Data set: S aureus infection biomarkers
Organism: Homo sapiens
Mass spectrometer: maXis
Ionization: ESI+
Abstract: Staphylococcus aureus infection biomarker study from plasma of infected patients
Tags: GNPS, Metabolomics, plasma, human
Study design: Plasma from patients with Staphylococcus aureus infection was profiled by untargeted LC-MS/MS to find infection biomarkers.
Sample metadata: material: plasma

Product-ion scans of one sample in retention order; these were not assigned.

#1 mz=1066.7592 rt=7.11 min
mz,intensity
780.550,100
721.476,43
781.551,42
597.484,34
146.981,28
722.477,19
575.504,11
598.487,10
782.561,10
576.503,6
723.485,5
780.406,4
86.097,3
599.495,3
781.469,2
783.552,2

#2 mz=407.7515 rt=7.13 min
mz,intensity
184.072,100
264.269,41
163.015,35
189.005,19
125.000,17
335.161,14
333.149,13
337.163,11
170.996,11
185.079,10
174.987,10
185.014,9
201.007,8
93.070,8
202.990,7
154.996,7
157.009,7
192.998,7
221.085,7
86.098,6
104.104,6
181.026,6

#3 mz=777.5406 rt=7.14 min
mz,intensity
146.981,100
597.486,74
721.484,57
575.505,51
184.074,47
478.332,27
502.332,24
598.492,16
503.334,11
722.496,10
597.430,9
576.508,9
443.260,8
465.235,7
479.338,6
86.099,6
185.075,6
664.276,5
419.256,4
151.152,3
133.086,3
95.087,3

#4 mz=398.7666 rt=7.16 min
mz,intensity
337.207,100
319.195,35
338.210,18
163.014,14
184.073,11
320.205,9
331.213,8
124.997,7
313.200,7
181.027,6
355.219,5
339.220,5
360.220,4
216.980,3
198.972,2
264.278,2
258.042,2
86.097,2
295.187,2

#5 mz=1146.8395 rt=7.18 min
mz,intensity
780.558,100
184.075,87
781.562,44
721.484,34
146.983,22
758.579,20
597.494,19
722.487,11
598.495,10
185.079,9
575.512,8
782.576,7
759.585,6
723.518,5
502.331,4
723.483,4
86.096,3
198.088,3
597.427,3
783.547,3
774.568,3
781.473,3

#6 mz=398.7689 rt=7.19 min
mz,intensity
337.210,100
319.197,31
163.018,22
338.214,18
184.075,14
331.220,11
313.210,10
125.002,7
320.200,7
198.967,6
216.982,4
355.225,4
86.096,4
314.215,4
181.028,3
360.220,3
339.208,3
262.255,3
162.956,3
257.106,3
283.262,3
341.204,2

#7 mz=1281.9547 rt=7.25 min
mz,intensity
184.076,100
524.381,39
758.584,35
759.587,14
525.384,12
1281.954,9
104.108,6
185.079,5
760.587,3
506.371,2

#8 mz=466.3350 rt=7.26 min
mz,intensity
294.326,100
295.327,29
312.335,16
155.015,8
256.005,7
319.239,7
466.341,7
319.203,7
331.158,6
161.133,6
222.036,6
339.237,5

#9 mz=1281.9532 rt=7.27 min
mz,intensity
184.075,100
524.378,39
758.581,30
525.382,13
759.586,13
1281.953,9
104.108,7
185.079,5
760.593,5

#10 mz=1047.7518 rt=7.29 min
mz,intensity
184.076,100
524.378,97
104.107,30
525.378,15
780.560,9
526.386,8
758.589,8
1047.767,8
525.322,6
502.344,6
506.376,6
478.331,5
185.082,5
299.060,4
781.583,4
355.312,4

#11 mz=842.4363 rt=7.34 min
mz,intensity
299.067,100
184.078,41
300.072,17
301.062,14
133.087,14
502.342,9
281.055,9
325.086,7
147.048,7
842.439,6
146.979,6
191.074,5
722.499,5
478.344,5
781.567,5
575.508,5
283.029,5
503.351,5
189.096,5
721.480,4
282.049,4
299.019,4

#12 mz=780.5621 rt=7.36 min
mz,intensity
184.076,100
146.983,34
597.494,28
721.486,20
780.561,19
575.513,14
598.500,10
722.492,8
576.515,5
478.338,4
502.335,4
465.246,3
299.067,3
185.077,2
723.489,2
599.496,2
239.239,2
503.338,2

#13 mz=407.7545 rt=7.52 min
mz,intensity
184.075,100
264.271,38
163.016,34
125.001,20
170.997,19
174.994,18
335.169,18
181.029,17
203.022,16
189.007,14
334.173,13
130.998,12
86.099,11
262.255,10
199.029,9
333.160,9
226.048,8
258.007,8
172.995,8
167.002,7
185.014,7
193.059,6

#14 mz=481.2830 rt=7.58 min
mz,intensity
481.284,100
223.066,18
299.065,10
479.271,10
225.047,9
224.063,7
425.224,5
300.073,5
355.066,4
337.205,4
149.063,4
227.037,4
478.339,4
195.052,4
142.973,4
113.059,4
218.027,3
301.072,3
177.116,3
316.022,3

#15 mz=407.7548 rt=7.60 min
mz,intensity
184.076,100
163.018,32
264.270,24
125.000,22
189.010,19
335.174,17
334.173,13
174.991,12
131.003,10
199.027,9
225.045,9
181.028,8
143.003,8
239.062,8
169.014,7
86.097,7
185.019,7
211.028,7
102.093,7
203.022,7
170.996,6
258.000,6

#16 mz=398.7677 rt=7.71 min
mz,intensity
337.211,100
319.196,58
184.076,53
163.020,35
338.209,27
125.004,18
331.228,15
313.213,14
181.032,13
115.965,12
147.114,12
320.202,11
148.963,11
93.072,10
109.107,10
161.136,9
321.205,9
355.221,9
148.122,8
207.142,8
295.198,8
201.165,7

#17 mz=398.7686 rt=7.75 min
mz,intensity
337.208,100
184.076,34
319.202,26
163.016,25
338.215,24
125.001,21
331.223,13
313.211,7
86.098,7
295.195,7
283.266,6
339.199,5
161.054,5
314.203,5
115.965,5
181.047,4
320.196,4
250.257,4
185.081,4
245.941,4
199.057,4
157.025,4

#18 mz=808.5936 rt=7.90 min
mz,intensity
184.075,100
146.983,33
808.592,16
625.525,15
623.510,13
749.520,11
806.579,10
747.505,8
603.542,6
626.528,6
601.528,5
624.514,5
750.525,5
748.509,4
185.078,4
604.547,2
86.098,2
751.529,2

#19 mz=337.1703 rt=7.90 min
mz,intensity
174.992,100
189.008,99
140.986,58
185.012,51
191.003,47
157.018,42
169.017,40
131.001,38
143.002,38
184.077,33
199.003,33
142.980,33
176.988,30
170.996,29
167.001,25
155.001,24
225.043,23
201.007,21
183.038,20
199.026,20
184.993,19
156.992,19

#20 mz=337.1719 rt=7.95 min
mz,intensity
184.075,100
236.240,38
189.007,25
174.992,23
185.013,20
264.271,16
142.999,13
131.001,12
199.028,10
140.984,9
157.017,9
124.998,9
191.007,8
170.998,8
187.011,8
176.984,8
225.046,7
199.007,7
237.239,7
132.991,6
241.066,6
86.098,5

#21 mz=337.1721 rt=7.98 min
mz,intensity
184.074,100
236.240,68
125.000,30
174.994,17
189.007,17
264.275,17
199.019,13
203.025,13
237.244,11
143.004,9
167.002,8
86.099,8
194.194,7
130.999,7
171.028,6
165.000,6
170.995,6
185.016,6
96.084,6
140.987,6
178.017,6
201.009,6

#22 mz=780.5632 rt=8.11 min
mz,intensity
184.075,100
146.984,16
597.493,12
780.560,8
721.486,6
575.510,6
598.497,5
722.491,3
576.511,2

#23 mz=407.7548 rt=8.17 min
mz,intensity
184.075,100
264.271,40
163.018,17
125.001,13
189.007,12
185.012,12
258.007,12
265.273,10
181.028,8
335.168,8
185.079,8
201.008,7
169.013,7
86.098,7
174.993,7
176.988,6
155.001,6
130.999,6
205.020,5
262.264,5
153.992,5
334.176,5

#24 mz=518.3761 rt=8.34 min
mz,intensity
195.066,100
241.072,90
223.061,64
169.050,56
213.076,47
151.075,36
221.046,33
197.082,33
167.073,32
149.060,32
251.131,25
169.086,19
179.073,15
184.073,13
121.067,12
179.030,11
196.069,11
224.064,11
242.077,10
177.053,10
222.048,10
170.053,8

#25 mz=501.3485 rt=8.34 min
mz,intensity
195.069,100
223.062,47
241.073,46
221.048,43
169.053,39
167.072,38
179.035,36
149.062,31
151.076,27
197.083,22
213.080,21
169.089,17
123.082,16
499.300,16
177.056,15
196.073,14
121.068,14
251.129,11
141.059,9
179.074,8
224.071,8
193.048,6

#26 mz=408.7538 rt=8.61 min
mz,intensity
184.075,100
264.273,39
125.001,12
163.015,11
265.275,11
189.007,10
225.046,7
131.004,6
174.987,5
170.995,5
86.095,4
96.079,4
183.033,4
177.023,4
335.171,3
153.021,3
157.017,3
240.104,3
176.984,3
202.999,3
191.002,3
334.173,3

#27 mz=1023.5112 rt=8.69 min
mz,intensity
1023.520,100
184.077,18
147.048,16
189.096,13
191.085,12
145.068,12
235.097,9
262.254,8
167.057,7
808.579,6
237.103,6
133.083,5
173.119,5

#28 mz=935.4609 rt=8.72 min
mz,intensity
935.469,100
147.049,20
305.986,15
191.076,11
235.100,7
133.090,4
184.075,4
301.070,4
148.050,4
192.077,3
191.048,3
306.986,3
193.081,3
283.018,2
189.092,2

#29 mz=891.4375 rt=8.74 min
mz,intensity
891.441,100
184.078,8
147.050,7
341.310,5
191.076,3
165.065,3
628.548,3
285.007,3
145.074,3
284.003,3
629.553,3
193.071,3
262.051,3
195.055,3
189.089,2
95.090,2
148.052,2
167.057,2
286.003,2
299.074,2
133.079,2
192.079,2

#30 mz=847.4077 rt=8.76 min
mz,intensity
184.076,100
847.414,64
147.045,5
191.077,3
133.088,3
185.079,3
299.075,2
189.098,2
129.091,2

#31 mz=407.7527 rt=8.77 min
mz,intensity
184.076,100
264.272,26
125.001,15
185.078,6
203.024,5
163.016,5
174.989,4
189.008,4
86.094,4
262.256,4
98.986,4
82.066,3
157.019,3
133.105,3
235.029,3
334.174,3
172.993,3
179.010,2
185.034,2
219.033,2
171.002,2
265.273,2

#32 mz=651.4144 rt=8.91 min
mz,intensity
651.415,100
184.076,18
595.356,9
649.385,7
649.413,6
596.359,5
371.177,3
597.353,2
185.071,2
305.143,2
521.284,2
277.146,2
203.033,2
145.043,2
79.054,2

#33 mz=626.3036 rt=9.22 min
mz,intensity
623.038,100
624.044,32
541.010,27
622.031,15
133.089,12
478.995,12
177.111,8
221.142,8
559.019,7
622.918,7
477.002,6
542.014,6
457.012,5
113.093,5
207.975,5

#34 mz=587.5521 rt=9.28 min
mz,intensity
587.556,100
558.023,3
209.083,3
184.081,2
252.030,2

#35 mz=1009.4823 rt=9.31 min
mz,intensity
1009.479,100
147.048,17
133.087,10
235.106,8
225.043,8
191.079,8
177.114,7
189.095,7
206.058,7
405.914,7
389.899,5
195.048,5
525.296,4
184.070,4
216.104,4
393.213,3
119.071,3
131.077,3
239.119,3
145.066,3
601.537,3

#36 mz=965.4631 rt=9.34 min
mz,intensity
965.449,100
147.049,51
191.074,24
145.068,19
177.118,18
133.087,16
235.102,15
144.082,10
148.052,10
184.070,10
236.108,9
189.092,9
165.057,9
361.032,7
299.068,6
177.048,6
146.069,5
197.052,5
365.904,5

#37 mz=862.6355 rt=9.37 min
mz,intensity
264.271,100
184.075,32
520.511,31
265.272,24
282.280,17
252.271,10
502.499,9
521.515,9
522.517,6
147.049,6
503.503,6
262.055,5
844.613,4
133.089,4
504.513,4
253.274,4
189.095,3
845.607,3
603.544,3
266.276,3
806.588,3
227.037,3

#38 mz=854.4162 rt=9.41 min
mz,intensity
184.074,100
147.049,24
133.087,10
191.072,10
185.077,9
854.411,7
145.070,6
225.048,6
299.067,6
189.099,5
233.122,4
190.096,4
177.114,3
285.009,3
235.102,3
526.305,3
852.689,3
852.324,3
745.435,3
283.998,2
226.046,2
421.237,2

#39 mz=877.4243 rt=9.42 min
mz,intensity
184.074,100
877.415,24
305.982,10
191.078,9
147.049,8
177.116,6
185.077,4
189.093,4
133.088,4
145.067,4
188.107,3
148.048,3
283.181,3
235.102,3
89.060,3
303.991,3
146.070,3
166.084,3
299.065,3
144.080,3
355.061,3
602.534,3

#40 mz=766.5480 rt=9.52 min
mz,intensity
184.075,100
625.524,42
626.532,28
339.291,16
623.507,7
627.532,7
185.077,7
340.294,5
147.046,5
203.180,5
330.281,4
624.521,4
109.103,3
265.254,3
269.227,3
186.076,2
145.066,2
95.086,2
135.118,2
133.099,2
239.238,2
177.116,2

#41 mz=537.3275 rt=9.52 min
mz,intensity
309.106,100
365.171,97
253.046,93
282.281,51
366.174,25
283.286,20
499.277,20
310.110,20
254.054,13
421.233,13
251.051,10
281.297,9
299.318,6
383.174,6
327.121,6
147.118,6
363.182,6
367.174,5
307.111,5
499.232,5
161.131,4
177.010,4

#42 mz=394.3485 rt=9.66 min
mz,intensity
394.349,100
184.074,26
134.096,16
264.269,8
323.260,4
149.026,4
263.260,2
265.274,2
125.001,2
134.064,2

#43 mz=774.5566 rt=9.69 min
mz,intensity
184.075,100
385.276,17
355.071,11
299.063,7
185.079,6
386.277,5
356.075,4
390.282,4
371.106,3
359.034,3
223.067,3
429.086,2
285.013,2
360.030,2

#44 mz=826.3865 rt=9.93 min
mz,intensity
184.074,100
826.384,59
147.049,47
191.072,19
225.041,11
233.120,11
148.050,11
133.084,10
145.074,8
437.241,8
235.098,8
824.652,7
146.072,7
177.114,7
419.240,7
525.288,7
188.106,6
393.206,6
299.055,6
585.523,6
613.343,5
155.096,5

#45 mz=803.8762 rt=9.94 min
mz,intensity
184.073,100
146.982,74
623.508,52
747.500,35
803.868,31
601.523,27
147.047,26
624.517,17
191.077,14
385.283,10
748.516,10
359.025,8
749.500,8
625.504,7
149.042,7
185.073,6
464.330,6
491.258,6
789.429,5
91.051,5
189.096,5
145.067,5

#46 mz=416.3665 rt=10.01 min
mz,intensity
151.076,100
150.069,27
191.110,21
416.366,14
152.082,13
192.111,7
177.088,5
123.079,5
205.122,5
164.087,3
138.068,3
137.055,3
163.081,3
153.085,2
165.083,2
220.147,2

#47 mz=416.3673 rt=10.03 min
mz,intensity
151.076,100
191.105,28
177.091,17
150.068,12
152.079,10
122.071,9
371.240,6
109.102,5
151.043,5
137.057,5
191.064,4

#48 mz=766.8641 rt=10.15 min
mz,intensity
184.075,100
625.526,36
146.982,14
626.520,10
185.079,8
627.525,8
124.090,8
623.484,7
339.283,6
177.117,6
627.482,6
283.275,6
178.118,6
393.301,6

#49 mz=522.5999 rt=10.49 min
mz,intensity
522.603,100
264.273,14
265.280,12
254.141,5
282.279,5
121.093,5
298.342,5
222.082,4

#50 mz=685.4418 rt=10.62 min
mz,intensity
685.443,100
552.315,5

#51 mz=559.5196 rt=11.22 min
mz,intensity
559.520,100

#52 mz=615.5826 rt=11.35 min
mz,intensity
615.582,100
217.110,5

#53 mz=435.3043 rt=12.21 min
mz,intensity
184.073,100
264.268,27
124.998,12
256.003,10
163.017,10
273.999,8
262.252,6
185.077,6
174.991,6
265.270,4
157.014,4
214.939,4
140.982,3
189.005,3
86.096,3
167.038,3
258.009,3
130.999,3
109.100,3
183.031,3
203.018,3
272.990,3
